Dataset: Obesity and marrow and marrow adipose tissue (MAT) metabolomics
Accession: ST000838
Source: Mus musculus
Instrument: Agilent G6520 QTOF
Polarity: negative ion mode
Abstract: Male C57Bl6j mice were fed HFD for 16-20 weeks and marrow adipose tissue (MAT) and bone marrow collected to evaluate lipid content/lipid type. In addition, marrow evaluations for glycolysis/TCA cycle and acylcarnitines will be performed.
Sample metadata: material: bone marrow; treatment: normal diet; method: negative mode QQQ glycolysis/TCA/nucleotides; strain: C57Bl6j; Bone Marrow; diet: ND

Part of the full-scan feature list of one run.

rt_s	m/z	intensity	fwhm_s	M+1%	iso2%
194	217.036	3.8e3	32	-	-
194	377.234	3.6e3	47	-	-
194	272.058	2.6e3	24	-	-
194	309.277	1.8e3	12	-	-
194	134.896	1.3e3	20	-	-
195	313.230	1.9e3	6	-	-
195	395.124	1.2e3	20	-	-
196	291.195	2.4e3	24	-	-
196	300.092	1.7e3	11	-	-
196	399.108	1.4e3	11	-	-
197	373.200	2.2e3	9	23	-
198	493.149	3.0e3	59	24	-
198	185.155	2.5e3	20	-	-
198	347.202	2.0e3	9	-	-
198	376.224	1.8e3	25	-	-
198	221.154	1.8e3	16	-	-
198	239.174	1.6e3	7	-	-
199	241.208	3.7e3	7	-	-
200	215.166	2.6e3	21	-	-
200	822.558	1.2e3	7	-	-
201	820.540	2.6e3	11	-	-
201	219.140	2.1e3	18	-	-
201	371.198	1.5e3	12	-	-
201	239.168	1.3e3	14	-	-
201	858.527	1.2e3	15	-	-
202	313.236	2.0e3	33	-	-
202	267.203	1.7e3	16	-	-
204	795.538	1.4e3	17	-	-
205	315.251	2.1e3	32	-	-
206	796.548	4.6e3	13	57	32
206	915.351	3.7e3	42	-	-
206	792.525	1.9e3	13	63	-
206	647.323	1.5e3	25	60	21
206	365.263	1.3e3	20	-	-
206	100.004	1.2e3	41	-	-
207	689.263	2.5e3	47	30	-
207	794.535	2.5e3	16	-	-
207	267.060	1.8e3	41	-	-
207	349.203	1.6e3	36	-	-
207	365.269	1.1e3	34	-	-
209	773.548	2.6e3	17	-	-
209	916.354	1.9e3	43	70	32
209	1144.441	1.6e3	37	61	-
209	488.189	1.3e3	9	-	-
209	771.537	1.1e3	15	-	-
210	450.210	3.6e3	30	-	-
210	774.557	3.1e3	12	40	17
210	768.521	2.9e3	14	54	-
210	169.123	1.8e3	44	-	-
211	241.210	1.6e3	6	-	-
211	623.325	1.6e3	12	-	-
212	770.534	2.3e3	15	-	-
212	645.307	2.0e3	22	-	-
212	775.551	1.6e3	11	34	-
212	363.250	1.5e3	8	33	-
212	804.487	1.3e3	12	56	-
212	167.108	1.2e3	23	-	-
212	644.297	1.2e3	26	-	-
213	187.133	2.5e3	10	-	-
213	392.763	1.2e3	12	-	-
213	824.549	1.2e3	28	-	-
213	820.520	1.2e3	9	-	-
214	622.312	2.7e3	24	-	-
214	273.138	1.7e3	20	-	-
215	746.533	4.0e3	17	-	-
215	643.293	2.8e3	24	-	-
215	780.486	1.9e3	15	-	-
215	309.198	1.3e3	11	-	-
215	369.191	1.3e3	15	-	-
215	210.042	1.2e3	12	-	-
216	583.329	4.8e3	27	-	-
216	744.522	4.2e3	16	47	-
216	280.237	2.9e3	20	-	-
217	329.243	2.2e3	7	23	-
217	485.188	1.8e3	34	-	-
217	213.152	1.6e3	18	-	-
218	747.535	2.0e3	18	-	-
218	218.053	1.5e3	10	-	-
218	560.275	1.3e3	34	-	-
219	379.250	3.8e3	18	32	-
219	557.312	3.3e3	26	41	-
219	718.504	1.5e3	17	43	-
219	421.219	1.4e3	8	-	-
219	373.198	1.3e3	16	-	-
220	732.486	4.1e3	16	-	-
220	586.346	3.2e3	32	-	-
220	399.103	2.2e3	47	-	-
220	166.078	2.0e3	26	-	-
220	640.406	2.0e3	26	-	-
220	218.049	1.3e3	21	-	-
220	434.189	1.3e3	18	-	-
220	735.506	1.2e3	14	-	-
220	371.196	1.1e3	20	-	-
221	206.982	3.4e3	34	-	-
221	315.196	2.8e3	9	-	-
221	315.249	1.7e3	8	-	-
221	421.211	1.3e3	12	-	-
221	617.279	1.1e3	13	-	-
222	381.263	1.7e3	10	-	-
222	233.119	1.6e3	16	-	-
222	318.101	1.6e3	8	-	-
222	259.122	1.5e3	17	-	-
222	139.034	1.3e3	22	-	-
222	400.099	1.3e3	33	-	-
222	241.216	1.2e3	11	-	-
223	486.187	3.4e3	27	-	-
223	452.130	2.6e3	5	41	-
223	734.499	2.6e3	16	-	-
223	325.185	2.4e3	24	26	-
223	733.488	1.8e3	16	-	-
223	623.320	1.6e3	31	-	-
224	460.174	3.5e3	51	-	-
224	596.296	3.1e3	26	-	-
224	584.334	2.0e3	28	-	-
225	627.189	1.7e3	44	35	-
225	663.322	1.6e3	19	-	-
225	451.210	1.5e3	29	-	-
225	573.300	1.3e3	21	-	-
225	103.056	1.1e3	28	-	-
225	277.059	1.1e3	7	-	-
226	277.158	4.0e3	31	-	-
226	452.121	2.5e3	5	42	-
226	487.259	2.3e3	20	-	-
226	772.429	2.1e3	11	53	-
226	488.180	1.6e3	10	-	-
226	480.160	1.5e3	63	-	-
226	177.093	1.4e3	18	-	-
227	117.075	4.0e3	50	-	-
227	311.160	1.6e3	12	-	-
228	171.007	3.3e3	83	-	-
228	220.119	2.7e3	45	-	-
228	303.142	2.3e3	9	-	-
228	337.126	1.5e3	6	-	-
228	187.123	1.4e3	8	-	-
228	443.162	1.1e3	5	-	-
229	339.025	4.2e3	52	-	-
229	170.011	3.6e3	58	-	-
229	247.044	3.3e3	29	-	-
229	206.050	1.9e3	15	-	-
230	654.256	4.5e3	48	45	-
230	847.368	4.1e3	40	45	-
230	206.987	3.7e3	28	-	-
230	217.033	3.3e3	51	-	-
230	485.310	2.9e3	48	-	-
230	489.252	1.3e3	9	-	-
230	744.222	1.1e3	34	59	-
231	708.245	2.8e3	57	-	-
231	450.098	2.7e3	43	-	-
231	714.276	2.1e3	56	36	-
231	495.143	1.7e3	59	-	-
231	241.218	1.4e3	26	-	-
231	394.233	1.2e3	16	-	-
231	560.275	1.1e3	7	-	-
232	452.111	2.6e3	32	-	-
232	145.089	1.5e3	12	-	-
232	340.230	1.2e3	11	-	-
232	269.248	1.1e3	22	-	-
233	220.070	1.9e3	62	-	-
233	129.093	1.7e3	22	-	-
233	379.100	1.2e3	12	-	-
234	656.254	2.5e3	43	36	-
234	618.280	1.9e3	41	-	-
234	317.132	1.2e3	43	-	-
234	849.369	1.2e3	40	-	-
234	489.246	1.1e3	12	-	-
235	279.082	4.1e3	28	-	-
235	115.060	3.9e3	20	-	-
235	393.230	3.8e3	34	-	-
235	395.244	1.1e3	46	-	-
236	263.141	1.9e3	37	-	-
236	411.109	1.3e3	10	-	-
236	709.249	1.2e3	56	61	-
237	406.203	2.2e3	24	-	-
237	750.254	2.2e3	36	39	55
237	383.245	1.9e3	18	33	-
237	517.129	1.3e3	32	-	-
237	184.013	1.2e3	9	-	-
238	466.185	1.7e3	19	-	-
238	267.063	1.5e3	6	-	-
238	185.087	1.5e3	12	-	-
238	238.094	1.4e3	10	-	-
238	388.196	1.3e3	18	-	-
238	149.989	1.2e3	13	-	-
239	586.098	3.3e3	37	-	-
239	150.042	2.3e3	33	-	-
239	321.098	1.5e3	15	-	-
240	425.166	4.4e3	45	-	-
240	112.052	2.1e3	112	-	-
240	141.015	1.6e3	63	-	-
240	198.076	1.5e3	36	-	-
241	229.156	3.4e3	36	-	-
242	239.081	3.5e3	86	-	-
242	511.177	1.4e3	25	-	-
243	445.221	1.6e3	15	-	-
243	256.096	1.3e3	13	-	-
243	374.195	1.1e3	15	-	-
244	286.042	2.5e3	49	-	-
244	291.081	2.3e3	15	-	-
244	171.101	1.9e3	25	-	-
244	503.265	1.1e3	20	-	-
245	427.167	2.0e3	43	-	-
245	217.108	1.1e3	26	-	-
246	418.117	1.6e3	38	-	-
247	568.096	1.1e3	13	-	-
248	316.120	4.0e3	84	-	-
248	277.155	2.3e3	14	-	-
248	182.979	2.2e3	39	-	-
248	487.247	1.3e3	8	-	-
248	424.159	1.2e3	14	-	-
248	325.188	1.2e3	11	-	-
248	291.151	1.1e3	9	-	-
249	196.076	3.6e3	48	-	-
249	521.167	2.0e3	38	-	-
249	405.208	1.6e3	26	-	-
249	379.095	1.4e3	12	-	-
249	365.200	1.2e3	46	-	-
250	543.145	1.2e3	27	-	-
251	243.174	3.0e3	15	-	-
251	227.141	2.5e3	18	-	-
251	360.166	2.4e3	13	-	-
251	393.221	2.1e3	14	-	-
251	255.051	1.7e3	24	-	-
251	407.208	1.5e3	47	-	-
251	426.155	1.5e3	10	-	-
251	228.965	1.4e3	37	-	-
251	330.235	1.1e3	12	-	-
252	392.184	4.0e3	7	-	-
252	390.177	3.3e3	12	-	-
252	423.103	2.2e3	19	-	-
252	215.137	1.5e3	15	-	-
252	256.094	1.3e3	10	-	-
252	642.317	1.3e3	13	-	-
253	187.111	1.3e3	14	-	-
254	223.078	3.2e3	19	-	-
254	461.217	2.8e3	16	-	-
254	261.126	1.6e3	12	-	-
254	371.235	1.5e3	23	-	-
254	409.222	1.3e3	8	-	-
254	61.989	1.2e3	26	-	-
254	303.144	1.2e3	21	-	-
255	282.087	4.7e3	38	-	-
255	694.416	2.4e3	23	-	-
255	389.203	1.9e3	12	-	-
255	540.342	1.6e3	19	-	-
255	326.211	1.5e3	14	-	-
255	466.192	1.1e3	14	-	-
256	173.094	3.0e3	43	-	-
256	192.992	1.1e3	18	-	-
257	391.287	2.4e3	12	37	-
257	327.229	1.7e3	25	-	-
257	429.244	1.7e3	11	-	-
257	485.307	1.7e3	14	-	-
257	527.320	1.4e3	21	-	-
258	392.171	2.3e3	10	-	-
258	318.083	1.8e3	25	-	-
258	542.328	1.5e3	46	-	-
258	215.139	1.3e3	12	-	-
258	397.249	1.2e3	17	-	-
258	462.224	1.1e3	6	-	-
259	479.164	1.5e3	8	-	-
259	640.383	1.3e3	10	-	-
259	414.267	1.2e3	26	-	-
259	274.176	1.1e3	39	-	-
260	427.258	2.0e3	24	42	-
260	172.959	1.7e3	61	-	-
260	243.081	1.5e3	12	-	-
260	437.079	1.4e3	18	-	-
261	473.263	1.8e3	15	-	-
261	458.184	1.7e3	6	-	-
261	355.240	1.5e3	44	-	-
261	693.333	1.4e3	12	-	-
261	409.219	1.3e3	9	-	-
261	399.239	1.3e3	8	-	-
262	377.089	3.1e3	60	-	-
262	282.254	1.8e3	52	-	-
262	235.111	1.3e3	27	-	-
262	176.045	1.3e3	106	-	-
264	241.121	2.1e3	10	-	-
264	92.929	1.8e3	27	-	-
264	277.151	1.6e3	19	-	-
265	437.080	1.7e3	28	-	-
265	94.926	1.1e3	25	-	-
267	318.078	1.5e3	12	-	-
267	471.112	1.3e3	33	-	-
267	243.085	1.2e3	9	-	-
268	173.009	2.0e3	45	-	-
268	423.112	1.3e3	8	-	-
268	448.211	1.3e3	7	-	-
268	379.088	1.3e3	7	-	-
268	387.210	1.2e3	8	-	-
268	470.267	1.2e3	9	-	-
268	542.322	1.2e3	8	-	-
269	447.197	4.6e3	10	-	-
269	395.109	1.2e3	19	-	-
270	470.109	3.8e3	35	-	-
270	496.167	2.0e3	19	-	-
270	694.419	1.5e3	19	-	-
271	196.029	1.3e3	17	-	-
271	524.185	1.1e3	17	-	-
272	201.129	2.3e3	37	-	-
272	518.148	2.0e3	16	31	-
272	115.071	1.9e3	11	-	-
272	259.131	1.5e3	11	-	-
273	152.003	4.0e3	15	-	-
273	178.020	3.6e3	14	-	-
273	457.181	1.3e3	8	-	-
273	486.268	1.2e3	17	-	-
273	694.412	1.1e3	10	-	-
274	269.081	2.3e3	17	-	-
274	357.217	1.2e3	25	-	-
274	403.199	1.2e3	52	-	-
275	221.093	2.0e3	30	-	-
275	341.011	1.7e3	16	-	-
275	387.219	1.3e3	12	-	-
276	487.274	1.1e3	11	-	-
276	263.137	1.1e3	24	-	-
277	325.034	4.8e3	17	17	39
278	197.809	1.2e3	31	-	-
279	379.092	1.4e3	5	-	-
281	231.136	2.1e3	16	-	-
281	238.027	2.0e3	12	-	-
281	279.145	1.2e3	11	-	-
281	255.047	1.2e3	15	-	-
282	208.937	1.7e3	27	-	-
282	319.143	1.2e3	9	-	-
283	187.110	2.7e3	30	-	-
283	414.070	2.2e3	11	-	-
283	139.985	1.2e3	23	-	-
284	217.120	1.5e3	19	-	-
284	261.134	1.4e3	6	-	-
284	238.094	1.1e3	13	-	-
286	381.113	2.5e3	15	21	-
286	183.965	2.3e3	11	-	-
286	285.111	1.3e3	19	-	-
286	328.967	1.1e3	8	-	-
287	352.125	4.4e3	12	-	-
287	408.155	1.2e3	12	-	-
287	433.978	1.1e3	13	-	-
288	558.993	1.9e3	34	-	-
288	163.041	1.5e3	23	-	-
288	394.119	1.1e3	5	-	-
289	410.134	2.0e3	8	-	-
290	261.132	1.1e3	8	-	-
291	537.011	4.4e3	17	16	33
292	273.004	4.3e3	9	-	-
292	787.041	1.6e3	19	-	-
293	189.034	1.2e3	12	-	-
294	131.078	1.2e3	9	-	-
296	1188.141	1.6e3	11	42	21
296	127.010	1.5e3	12	-	-
298	127.008	2.2e3	77	-	-
299	1124.134	2.2e3	11	100	68
299	1124.635	1.4e3	11	149	-
300	876.098	4.7e3	16	26	-
300	1188.641	1.5e3	13	31	-
301	1186.642	1.8e3	14	73	-
301	1061.625	1.5e3	13	95	49
301	1198.133	1.2e3	13	165	-
302	106.981	1.4e3	90	-	-
303	875.103	3.3e3	15	-	-
303	1197.633	1.6e3	16	118	-
303	125.109	1.1e3	17	-	-
305	79.958	2.8e3	84	-	-
305	119.049	1.3e3	19	-	-
305	468.106	1.2e3	26	-	-
305	398.018	1.1e3	26	-	-
306	774.067	1.7e3	22	71	-
307	353.104	1.9e3	8	-	-
308	115.076	1.6e3	39	-	-
309	173.009	1.1e3	36	-	-
310	648.046	1.6e3	14	-	-
310	525.031	1.1e3	25	-	-
311	918.064	3.2e3	20	34	-
311	119.052	1.5e3	18	-	-
313	655.346	1.6e3	26	-	-
313	963.416	1.5e3	16	68	-
314	940.045	2.8e3	20	32	44
314	920.062	1.5e3	17	-	-
314	1065.060	1.1e3	12	-	-
315	668.034	4.7e3	20	17	30
316	816.033	4.2e3	24	-	-
316	265.049	1.3e3	17	-	-
317	547.015	1.2e3	15	-	-
318	962.028	2.9e3	20	31	-
318	1087.041	1.4e3	18	-	-
321	964.026	1.5e3	21	-	-
321	580.974	1.3e3	26	-	-
321	985.013	1.2e3	27	-	-
323	1109.023	1.7e3	19	37	-
324	984.009	4.0e3	28	-	-
324	1131.008	2.2e3	28	32	-
324	986.007	1.6e3	26	34	-
325	119.052	1.3e3	16	-	-
325	217.120	1.1e3	24	-	-
326	1154.986	1.6e3	32	-	-
327	287.934	1.2e3	10	-	-
328	1007.989	3.6e3	33	28	24
328	1006.994	2.5e3	33	-	-
328	310.998	2.0e3	55	-	-
329	327.066	1.5e3	35	-	-
